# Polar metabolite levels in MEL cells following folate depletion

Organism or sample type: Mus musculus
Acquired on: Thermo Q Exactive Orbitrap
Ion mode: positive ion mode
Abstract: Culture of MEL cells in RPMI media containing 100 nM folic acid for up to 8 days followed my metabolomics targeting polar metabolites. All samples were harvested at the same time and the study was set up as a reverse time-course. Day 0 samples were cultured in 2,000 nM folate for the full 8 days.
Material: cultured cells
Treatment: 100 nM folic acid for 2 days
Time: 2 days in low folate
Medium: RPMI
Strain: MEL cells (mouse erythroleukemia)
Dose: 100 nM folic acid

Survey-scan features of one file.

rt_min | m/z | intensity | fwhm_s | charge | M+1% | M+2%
3.02 | 411.045 | 8.5e4 | 4 | - | - | -
3.02 | 129.102 | 8.5e4 | 10 | - | - | -
3.02 | 759.605 | 7.8e4 | 9 | - | - | -
3.02 | 332.170 | 7.8e4 | 6 | - | - | -
3.02 | 342.212 | 7.6e4 | 4 | - | - | -
3.02 | 180.102 | 7.4e4 | 9 | - | - | -
3.02 | 254.175 | 6.8e4 | 19 | - | - | -
3.05 | 124.052 | 5.2e5 | 10 | - | - | -
3.05 | 129.075 | 4.3e5 | 10 | - | - | -
3.05 | 178.123 | 3.9e5 | 87 | - | - | -
3.05 | 191.060 | 3.4e5 | 20 | - | - | -
3.05 | 275.106 | 2.9e5 | 31 | - | - | -
3.05 | 174.055 | 2.1e5 | 17 | - | - | -
3.05 | 709.515 | 1.8e5 | 221 | - | - | -
3.05 | 680.479 | 1.2e5 | 141 | - | - | -
3.05 | 648.628 | 1.0e5 | 16 | - | - | -
3.05 | 247.166 | 7.7e4 | 38 | - | - | -
3.05 | 173.128 | 7.0e4 | 39 | - | - | -
3.05 | 429.278 | 6.9e4 | 9 | - | - | -
3.05 | 346.258 | 6.6e4 | 19 | - | - | -
3.07 | 192.069 | 1.3e5 | 17 | - | - | -
3.07 | 232.118 | 1.2e5 | 20 | - | - | -
3.07 | 731.606 | 9.3e4 | 16 | - | - | -
3.07 | 134.081 | 9.1e4 | 15 | - | - | -
3.07 | 472.112 | 6.6e4 | 4 | - | - | -
3.07 | 461.272 | 6.6e4 | 38 | - | - | -
3.07 | 310.310 | 6.6e4 | 19 | - | - | -
3.09 | 169.097 | 1.7e5 | 17 | - | - | -
3.09 | 123.061 | 1.7e5 | 9 | - | - | -
3.09 | 320.163 | 1.0e5 | 20 | - | - | -
3.09 | 155.107 | 7.3e4 | 9 | - | - | -
3.09 | 302.232 | 7.2e4 | 118 | - | - | -
3.12 | 268.175 | 6.4e5 | 15 | - | - | -
3.12 | 167.093 | 5.6e5 | 13 | - | - | -
3.12 | 450.226 | 1.2e5 | 16 | - | - | -
3.12 | 90.055 | 1.0e5 | 15 | - | - | -
3.12 | 112.076 | 9.9e4 | 9 | - | - | -
3.12 | 792.551 | 9.3e4 | 7 | - | - | -
3.12 | 298.186 | 8.6e4 | 33 | - | - | -
3.12 | 360.201 | 7.8e4 | 12 | - | - | -
3.14 | 246.170 | 2.0e5 | 29 | - | - | -
3.14 | 223.117 | 1.6e5 | 16 | - | - | -
3.14 | 252.109 | 1.0e5 | 15 | - | - | -
3.17 | 245.099 | 9.8e4 | 13 | - | - | -
3.17 | 120.066 | 8.8e4 | 12 | - | - | -
3.17 | 110.071 | 8.4e4 | 18 | - | - | -
3.19 | 233.186 | 4.6e5 | 23 | - | - | -
3.19 | 170.117 | 3.7e5 | 26 | - | - | -
3.19 | 250.093 | 8.6e4 | 16 | - | - | -
3.19 | 269.179 | 8.4e4 | 13 | - | - | -
3.19 | 131.162 | 7.7e4 | 31 | - | - | -
3.19 | 188.092 | 7.6e4 | 6 | - | - | -
3.22 | 161.092 | 6.4e5 | 19 | 1 | 8 | -
3.22 | 148.097 | 4.9e5 | 16 | - | - | -
3.22 | 97.076 | 2.7e5 | 13 | - | - | -
3.22 | 188.128 | 2.4e5 | 25 | - | - | -
3.22 | 127.087 | 1.6e5 | 18 | - | - | -
3.22 | 125.082 | 1.0e5 | 7 | - | - | -
3.22 | 399.027 | 8.2e4 | 16 | 1 | 11 | -
3.22 | 570.457 | 7.9e4 | 74 | - | - | -
3.22 | 319.128 | 2.9e5 | 18 | - | - | -
3.24 | 144.065 | 2.8e5 | 23 | - | - | -
3.24 | 270.154 | 1.5e5 | 19 | - | - | -
3.24 | 738.506 | 6.6e4 | 12 | - | - | -
3.26 | 239.175 | 1.4e5 | 22 | - | - | -
3.26 | 227.081 | 7.7e4 | 13 | - | - | -
3.29 | 206.048 | 2.2e5 | 23 | - | - | -
3.29 | 171.185 | 1.1e5 | 60 | - | - | -
3.29 | 161.050 | 1.0e5 | 16 | - | - | -
3.31 | 148.043 | 4.3e5 | 22 | - | - | -
3.31 | 203.139 | 1.8e5 | 35 | - | - | -
3.31 | 198.055 | 1.5e5 | 12 | - | - | -
3.31 | 179.061 | 7.9e4 | 10 | - | - | -
3.31 | 196.154 | 6.8e4 | 13 | - | - | -
3.31 | 119.081 | 6.6e4 | 12 | - | - | -
3.34 | 139.018 | 1.7e5 | 22 | - | - | -
3.34 | 281.295 | 1.2e5 | 44 | - | - | -
3.34 | 263.139 | 1.1e5 | 37 | - | - | -
3.34 | 140.082 | 8.6e4 | 18 | - | - | -
3.34 | 73.076 | 7.1e4 | 12 | - | - | -
3.36 | 157.028 | 1.7e5 | 15 | - | - | -
3.36 | 259.128 | 7.2e4 | 13 | - | - | -
3.39 | 130.050 | 7.5e4 | 19 | - | - | -
3.41 | 149.013 | 1.9e5 | 82 | - | - | -
3.41 | 180.044 | 1.3e5 | 19 | - | - | -
3.41 | 228.123 | 7.3e4 | 22 | - | - | -
3.44 | 169.058 | 7.3e4 | 12 | - | - | -
3.44 | 323.127 | 7.0e4 | 20 | - | - | -
3.46 | 147.076 | 9.4e5 | 20 | 1 | 5 | -
3.46 | 284.233 | 1.3e5 | 26 | - | - | -
3.46 | 151.012 | 9.9e4 | 61 | - | - | -
3.46 | 300.091 | 7.5e4 | 9 | - | - | -
3.46 | 159.168 | 7.2e4 | 16 | - | - | -
3.46 | 800.615 | 6.7e4 | 23 | - | - | -
3.48 | 185.092 | 6.6e5 | 19 | 1 | 8 | -
3.48 | 248.237 | 8.6e4 | 32 | - | - | -
3.48 | 212.149 | 6.8e4 | 16 | - | - | -
3.51 | 228.232 | 4.1e5 | 41 | 1 | 21 | -
3.51 | 233.149 | 1.4e5 | 37 | - | - | -
3.51 | 129.102 | 7.2e4 | 10 | - | - | -
3.51 | 795.606 | 7.0e4 | 10 | - | - | -
3.53 | 815.691 | 7.3e4 | 13 | - | - | -
3.53 | 180.102 | 6.8e4 | 25 | - | - | -
3.56 | 142.620 | 1.5e5 | 34 | - | - | -
3.56 | 752.517 | 7.4e4 | 19 | - | - | -
3.56 | 792.588 | 7.1e4 | 10 | - | - | -
3.58 | 144.982 | 8.7e5 | 105 | - | - | -
3.58 | 137.046 | 8.4e5 | 19 | - | - | -
3.58 | 377.145 | 7.6e5 | 20 | 1 | 19 | 1
3.58 | 100.039 | 4.6e5 | 15 | - | - | -
3.58 | 283.103 | 4.1e5 | 19 | 1 | 15 | -
3.58 | 233.157 | 3.2e5 | 23 | - | - | -
3.58 | 210.079 | 1.5e5 | 25 | - | - | -
3.58 | 328.161 | 1.3e5 | 13 | - | - | -
3.58 | 317.113 | 1.3e5 | 22 | 1 | 10 | -
3.58 | 394.134 | 1.2e5 | 22 | 1 | 9 | -
3.58 | 255.137 | 1.1e5 | 16 | - | - | -
3.58 | 117.066 | 8.3e4 | 9 | - | - | -
3.58 | 173.038 | 8.2e4 | 13 | - | - | -
3.58 | 250.051 | 7.7e4 | 17 | - | - | -
3.58 | 230.248 | 7.4e4 | 47 | - | - | -
3.58 | 228.123 | 6.7e4 | 12 | - | - | -
3.58 | 461.254 | 6.7e4 | 16 | - | - | -
3.61 | 145.097 | 1.5e5 | 20 | - | - | -
3.61 | 122.071 | 9.0e4 | 32 | - | - | -
3.61 | 355.116 | 7.8e4 | 67 | - | - | -
3.63 | 196.077 | 1.1e5 | 16 | - | - | -
3.63 | 399.127 | 9.7e4 | 16 | - | - | -
3.63 | 813.620 | 7.2e4 | 12 | - | - | -
3.63 | 240.180 | 6.8e4 | 7 | - | - | -
3.65 | 708.512 | 3.3e5 | 299 | - | - | -
3.65 | 384.403 | 2.2e5 | 64 | - | - | -
3.65 | 273.045 | 1.7e5 | 16 | - | - | -
3.65 | 409.183 | 1.6e5 | 233 | - | - | -
3.65 | 259.238 | 1.6e5 | 108 | - | - | -
3.65 | 664.460 | 1.4e5 | 262 | - | - | -
3.65 | 134.060 | 1.3e5 | 15 | - | - | -
3.68 | 113.071 | 7.6e5 | 13 | - | - | -
3.68 | 144.927 | 2.0e5 | 141 | - | - | -
3.68 | 171.078 | 1.7e5 | 13 | - | - | -
3.68 | 113.034 | 1.4e5 | 15 | - | - | -
3.68 | 212.212 | 9.4e4 | 111 | - | - | -
3.68 | 211.169 | 7.6e4 | 16 | - | - | -
3.68 | 200.128 | 7.3e4 | 13 | - | - | -
3.70 | 88.076 | 8.7e5 | 103 | - | - | -
3.70 | 229.154 | 6.4e5 | 35 | 1 | 14 | -
3.70 | 146.027 | 2.4e5 | 28 | - | - | -
3.70 | 167.081 | 1.5e5 | 41 | - | - | -
3.70 | 274.257 | 1.2e5 | 89 | - | - | -
3.70 | 124.076 | 7.9e4 | 15 | - | - | -
3.70 | 148.025 | 6.7e4 | 42 | - | - | -
3.71 | 272.078 | 2.4e5 | 26 | - | - | -
3.73 | 116.071 | 1.1e5 | 34 | - | - | -
3.73 | 721.591 | 7.5e4 | 15 | - | - | -
3.73 | 257.152 | 7.0e4 | 7 | - | - | -
3.73 | 833.587 | 6.9e4 | 9 | - | - | -
3.73 | 131.162 | 6.9e4 | 12 | - | - | -
3.75 | 273.070 | 9.0e4 | 23 | - | - | -
3.75 | 100.112 | 7.0e4 | 44 | - | - | -
3.78 | 241.093 | 6.5e5 | 16 | - | - | -
3.78 | 124.039 | 2.4e5 | 25 | - | - | -
3.78 | 312.130 | 1.5e5 | 17 | - | - | -
3.78 | 130.059 | 1.3e5 | 22 | - | - | -
3.78 | 209.102 | 1.1e5 | 39 | - | - | -
3.78 | 389.239 | 9.6e4 | 43 | - | - | -
3.78 | 344.181 | 9.4e4 | 37 | - | - | -
3.78 | 204.087 | 8.5e4 | 86 | - | - | -
3.78 | 279.134 | 6.6e4 | 23 | - | - | -
3.80 | 150.055 | 5.5e5 | 18 | - | - | -
3.82 | 128.953 | 4.3e5 | 154 | - | - | -
3.82 | 254.160 | 9.1e4 | 26 | - | - | -
3.85 | 304.259 | 1.3e5 | 44 | - | - | -
3.87 | 339.264 | 2.5e5 | 239 | - | - | -
3.87 | 164.092 | 9.1e4 | 15 | - | - | -
3.90 | 238.093 | 2.4e5 | 18 | - | - | -
3.92 | 274.139 | 2.3e5 | 39 | - | - | -
3.92 | 112.087 | 1.3e5 | 13 | - | - | -
3.95 | 85.076 | 3.9e5 | 9 | - | - | -
3.95 | 217.064 | 2.0e5 | 31 | - | - | -
3.95 | 122.071 | 1.2e5 | 51 | - | - | -
3.95 | 269.160 | 1.1e5 | 37 | - | - | -
3.95 | 151.116 | 1.0e5 | 22 | - | - | -
3.95 | 357.213 | 8.4e4 | 38 | - | - | -
3.97 | 241.059 | 8.2e4 | 61 | - | - | -
3.97 | 186.196 | 6.7e4 | 41 | - | - | -
4.02 | 262.201 | 8.6e4 | 21 | - | - | -
4.02 | 136.022 | 6.6e4 | 16 | - | - | -
4.04 | 245.113 | 9.5e4 | 19 | - | - | -
4.07 | 319.197 | 3.8e5 | 38 | - | - | -
4.07 | 180.102 | 8.2e4 | 39 | - | - | -
4.07 | 139.018 | 6.8e4 | 42 | - | - | -
4.09 | 248.160 | 7.9e5 | 38 | 1 | 10 | -
4.09 | 229.097 | 4.2e5 | 25 | - | - | -
4.09 | 648.462 | 8.1e4 | 39 | - | - | -
4.09 | 464.206 | 7.3e4 | 53 | - | - | -
4.09 | 148.025 | 6.7e4 | 25 | - | - | -
4.09 | 225.084 | 6.7e4 | 20 | - | - | -
4.12 | 155.118 | 6.8e4 | 23 | - | - | -
4.12 | 296.135 | 1.4e5 | 13 | - | - | -
4.14 | 157.170 | 1.9e5 | 71 | - | - | -
4.17 | 258.108 | 5.1e5 | 19 | - | - | -
4.17 | 353.120 | 3.3e5 | 277 | - | - | -
4.17 | 251.077 | 3.0e5 | 16 | - | - | -
4.17 | 180.087 | 2.6e5 | 39 | - | - | -
4.17 | 349.208 | 1.4e5 | 43 | - | - | -
4.17 | 172.097 | 8.0e4 | 41 | - | - | -
4.17 | 238.180 | 8.0e4 | 18 | - | - | -
4.17 | 156.102 | 7.5e4 | 52 | - | - | -
4.17 | 190.126 | 7.0e4 | 47 | - | - | -
4.19 | 227.102 | 8.8e4 | 67 | - | - | -
4.19 | 128.071 | 7.6e4 | 29 | - | - | -
4.19 | 265.147 | 6.9e4 | 18 | - | - | -
4.21 | 173.128 | 6.6e4 | 37 | - | - | -
4.24 | 140.082 | 1.2e5 | 47 | - | - | -
4.24 | 204.106 | 8.0e4 | 29 | - | - | -
4.24 | 228.123 | 7.5e4 | 13 | - | - | -
4.24 | 247.166 | 7.1e4 | 45 | - | - | -
4.26 | 112.050 | 2.7e5 | 22 | - | - | -
4.29 | 203.103 | 7.5e5 | 41 | - | - | -
4.29 | 264.144 | 5.0e5 | 38 | - | - | -
4.29 | 189.123 | 3.1e5 | 60 | - | - | -
4.29 | 174.112 | 2.1e5 | 32 | - | - | -
4.29 | 288.082 | 1.9e5 | 22 | - | - | -
4.29 | 219.134 | 1.8e5 | 42 | - | - | -
4.29 | 140.057 | 9.4e4 | 10 | - | - | -
4.29 | 304.150 | 8.6e4 | 32 | - | - | -
4.29 | 188.092 | 7.4e4 | 41 | - | - | -
4.31 | 246.133 | 1.1e5 | 64 | - | - | -
4.31 | 211.169 | 7.0e4 | 34 | - | - | -
4.31 | 200.128 | 6.7e4 | 18 | - | - | -
4.34 | 367.161 | 8.8e4 | 19 | - | - | -
4.34 | 333.129 | 6.8e4 | 17 | - | - | -
4.38 | 155.081 | 6.2e5 | 32 | - | - | -
4.38 | 180.065 | 4.7e5 | 25 | - | - | -
4.38 | 191.048 | 4.2e5 | 35 | - | - | -
4.38 | 152.057 | 3.2e5 | 35 | - | - | -
4.38 | 174.076 | 3.1e5 | 17 | - | - | -
4.38 | 176.037 | 2.8e5 | 33 | - | - | -
4.38 | 138.034 | 2.5e5 | 29 | - | - | -
4.38 | 369.149 | 2.5e5 | 42 | - | - | -
4.38 | 130.050 | 1.9e5 | 20 | - | - | -
4.38 | 88.022 | 1.3e5 | 29 | - | - | -
4.38 | 361.208 | 1.2e5 | 53 | - | - | -
4.38 | 258.074 | 1.2e5 | 27 | - | - | -
4.38 | 178.053 | 1.0e5 | 47 | - | - | -
4.38 | 114.055 | 9.6e4 | 39 | - | - | -
4.38 | 415.211 | 9.2e4 | 162 | - | - | -
4.38 | 785.651 | 6.7e4 | 9 | - | - | -
4.41 | 73.076 | 1.5e5 | 13 | - | - | -
4.41 | 148.982 | 1.2e5 | 23 | - | - | -
4.41 | 184.097 | 1.1e5 | 42 | - | - | -
4.41 | 136.023 | 9.9e4 | 12 | - | - | -
4.41 | 768.550 | 8.0e4 | 10 | - | - | -
4.43 | 175.107 | 1.3e5 | 16 | - | - | -
4.43 | 112.087 | 1.2e5 | 10 | - | - | -
4.43 | 242.222 | 1.1e5 | 64 | - | - | -
4.43 | 90.055 | 1.0e5 | 55 | - | - | -
4.43 | 141.066 | 7.7e4 | 6 | - | - | -
4.43 | 264.082 | 7.3e4 | 10 | - | - | -
4.43 | 170.117 | 6.6e4 | 13 | - | - | -
4.46 | 159.168 | 7.3e4 | 29 | - | - | -
4.46 | 425.931 | 7.3e4 | 6 | - | - | -
4.46 | 247.111 | 6.9e4 | 15 | - | - | -
4.46 | 298.114 | 5.3e5 | 29 | - | - | -
4.48 | 136.062 | 7.9e5 | 104 | 1 | 7 | -
4.48 | 265.175 | 2.1e5 | 40 | - | - | -
4.48 | 223.108 | 1.3e5 | 16 | - | - | -
4.48 | 260.160 | 1.2e5 | 33 | - | - | -
4.48 | 129.104 | 1.2e5 | 7 | - | - | -
4.48 | 163.133 | 7.9e4 | 32 | - | - | -
4.48 | 794.602 | 7.8e4 | 19 | - | - | -
4.48 | 156.138 | 7.2e4 | 39 | - | - | -
4.51 | 267.077 | 1.7e5 | 35 | - | - | -
4.51 | 178.072 | 1.2e5 | 26 | - | - | -
4.51 | 316.150 | 1.2e5 | 55 | - | - | -
4.51 | 550.629 | 6.6e4 | 44 | - | - | -
4.55 | 218.139 | 7.3e5 | 25 | 1 | 12 | -
4.55 | 196.083 | 3.2e5 | 22 | - | - | -
4.55 | 217.082 | 2.2e5 | 19 | - | - | -
4.55 | 358.201 | 1.3e5 | 179 | - | - | -
4.55 | 236.164 | 6.8e4 | 12 | - | - | -
4.56 | 286.139 | 1.0e5 | 43 | - | - | -
4.58 | 281.099 | 9.5e5 | 21 | 1 | 13 | -
4.58 | 290.153 | 7.8e5 | 39 | 1 | 17 | -
4.58 | 276.195 | 5.4e5 | 258 | - | - | -
4.58 | 210.133 | 5.0e5 | 23 | - | - | -
4.58 | 129.105 | 4.3e5 | 6 | - | - | -
4.58 | 169.133 | 3.3e5 | 36 | - | - | -
4.58 | 220.107 | 1.8e5 | 43 | - | - | -
4.58 | 324.091 | 1.4e5 | 26 | - | - | -
4.58 | 115.087 | 9.8e4 | 14 | - | - | -
4.58 | 416.050 | 8.7e4 | 150 | - | - | -
4.58 | 222.149 | 8.5e4 | 16 | - | - | -
4.58 | 137.046 | 7.6e4 | 6 | - | - | -
4.58 | 299.118 | 7.1e4 | 20 | - | - | -
4.60 | 146.118 | 2.2e5 | 32 | - | - | -
4.60 | 754.535 | 8.7e4 | 10 | - | - | -
4.63 | 131.162 | 7.4e4 | 6 | - | - | -
4.63 | 156.138 | 7.2e4 | 9 | - | - | -
4.65 | 166.072 | 9.0e5 | 25 | - | - | -
4.65 | 139.067 | 2.8e5 | 16 | - | - | -
4.65 | 240.142 | 1.2e5 | 114 | - | - | -
4.65 | 326.145 | 1.2e5 | 20 | - | - | -
4.65 | 282.150 | 1.0e5 | 10 | - | - | -
4.65 | 151.012 | 8.3e4 | 14 | - | - | -
4.65 | 360.311 | 6.8e4 | 7 | - | - | -
4.65 | 454.419 | 6.7e4 | 13 | 1 | 14 | -
4.67 | 118.082 | 2.8e5 | 17 | - | - | -
4.67 | 114.066 | 2.5e5 | 17 | - | - | -
4.67 | 336.195 | 2.0e5 | 17 | 1 | 30 | -
4.67 | 245.026 | 1.4e5 | 32 | - | - | -
4.67 | 620.436 | 1.2e5 | 134 | - | - | -
4.67 | 328.173 | 1.2e5 | 19 | - | - | -
4.67 | 148.025 | 7.9e4 | 19 | - | - | -
4.67 | 570.457 | 7.6e4 | 12 | - | - | -
4.67 | 279.093 | 7.2e4 | 6 | - | - | -
4.70 | 162.998 | 2.2e5 | 23 | - | - | -
4.70 | 183.168 | 1.2e5 | 148 | - | - | -
4.70 | 335.116 | 1.2e5 | 18 | - | - | -
4.70 | 155.118 | 9.6e4 | 16 | - | - | -
4.70 | 155.107 | 8.8e4 | 63 | - | - | -
4.70 | 405.133 | 7.5e4 | 12 | - | - | -
4.70 | 768.551 | 6.6e4 | 7 | - | - | -
4.72 | 289.055 | 7.8e5 | 20 | 1 | 13 | -
4.72 | 361.173 | 3.2e5 | 16 | - | - | -
4.72 | 73.076 | 2.7e5 | 6 | - | - | -
4.72 | 125.082 | 2.6e5 | 13 | - | - | -
4.72 | 112.087 | 2.4e5 | 12 | - | - | -
4.72 | 137.082 | 2.3e5 | 9 | - | - | -
4.72 | 234.982 | 2.2e5 | 25 | - | - | -
4.72 | 240.071 | 2.1e5 | 30 | - | - | -
4.72 | 193.083 | 1.9e5 | 17 | - | - | -
4.72 | 246.114 | 1.8e5 | 32 | - | - | -
4.72 | 98.071 | 1.6e5 | 7 | - | - | -
4.72 | 122.071 | 1.5e5 | 12 | - | - | -
4.72 | 221.115 | 1.4e5 | 17 | - | - | -
4.72 | 116.079 | 1.3e5 | 17 | - | - | -
4.72 | 101.071 | 1.2e5 | 6 | - | - | -
4.72 | 344.316 | 9.9e4 | 4 | - | - | -
4.72 | 282.982 | 9.7e4 | 29 | - | - | -
4.72 | 425.930 | 8.5e4 | 5 | - | - | -
4.72 | 198.112 | 8.4e4 | 73 | - | - | -
4.72 | 237.087 | 7.2e4 | 10 | - | - | -
4.72 | 155.082 | 7.1e4 | 6 | - | - | -
4.72 | 305.171 | 6.9e4 | 6 | - | - | -
4.75 | 140.082 | 2.9e5 | 9 | - | - | -
4.75 | 154.097 | 1.2e5 | 7 | - | - | -
4.75 | 127.087 | 1.0e5 | 19 | - | - | -
4.77 | 334.113 | 7.0e5 | 22 | - | - | -
4.77 | 357.249 | 5.4e5 | 13 | 1 | 20 | -
4.77 | 242.158 | 4.1e5 | 29 | - | - | -
4.77 | 267.008 | 3.6e5 | 29 | - | - | -
4.77 | 216.142 | 2.7e5 | 29 | - | - | -
4.77 | 227.085 | 2.2e5 | 38 | - | - | -
4.77 | 166.097 | 1.5e5 | 48 | - | - | -
4.77 | 165.114 | 1.4e5 | 12 | - | - | -
4.77 | 220.109 | 1.4e5 | 6 | - | - | -
4.77 | 291.172 | 1.3e5 | 13 | - | - | -
4.77 | 145.097 | 1.3e5 | 7 | - | - | -
4.77 | 112.095 | 1.1e5 | 123 | - | - | -
4.77 | 247.166 | 8.6e4 | 19 | - | - | -
4.77 | 254.175 | 8.4e4 | 17 | - | - | -
4.77 | 328.150 | 8.3e4 | 4 | - | - | -
4.77 | 278.171 | 8.3e4 | 4 | - | - | -
4.77 | 70.065 | 8.0e4 | 89 | - | - | -
4.77 | 228.123 | 7.8e4 | 7 | - | - | -
4.77 | 311.269 | 7.2e4 | 92 | - | - | -
4.77 | 340.348 | 7.1e4 | 4 | - | - | -
4.77 | 186.196 | 7.1e4 | 10 | - | - | -
4.77 | 763.594 | 7.0e4 | 7 | - | - | -
4.77 | 298.140 | 6.7e4 | 4 | - | - | -
4.79 | 229.154 | 4.6e5 | 25 | - | - | -
4.79 | 202.107 | 2.8e5 | 43 | - | - | -
4.79 | 391.219 | 1.9e5 | 16 | 1 | 7 | -
4.79 | 176.105 | 1.7e5 | 12 | - | - | -
4.79 | 166.078 | 1.7e5 | 7 | - | - | -
4.79 | 732.588 | 1.1e5 | 10 | - | - | -
4.79 | 774.598 | 1.0e5 | 25 | - | - | -
4.79 | 771.607 | 9.8e4 | 13 | - | - | -
4.79 | 202.035 | 9.3e4 | 13 | - | - | -
4.79 | 397.378 | 9.3e4 | 9 | - | - | -
4.82 | 166.093 | 1.9e5 | 6 | - | - | -
4.82 | 184.133 | 7.5e4 | 67 | - | - | -
4.84 | 206.066 | 1.9e5 | 92 | - | - | -
4.84 | 346.160 | 1.8e5 | 32 | 1 | 7 | -
4.84 | 421.335 | 9.3e4 | 7 | - | - | -
4.84 | 371.326 | 8.5e4 | 12 | - | - | -
4.84 | 570.457 | 8.4e4 | 7 | - | - | -
4.84 | 331.197 | 7.7e4 | 36 | - | - | -
4.84 | 344.228 | 7.5e4 | 12 | - | - | -
4.87 | 140.079 | 2.6e5 | 17 | - | - | -
4.87 | 420.201 | 1.8e5 | 10 | 1 | 6 | -
4.87 | 131.049 | 1.7e5 | 17 | - | - | -
4.87 | 718.537 | 1.2e5 | 10 | - | - | -
4.87 | 410.174 | 1.1e5 | 13 | 1 | 43 | -
4.87 | 228.142 | 1.1e5 | 17 | - | - | -
4.87 | 157.170 | 9.9e4 | 42 | - | - | -
4.87 | 219.134 | 9.8e4 | 14 | - | - | -
4.87 | 754.535 | 8.9e4 | 6 | - | - | -
4.87 | 464.161 | 7.4e4 | 6 | - | - | -
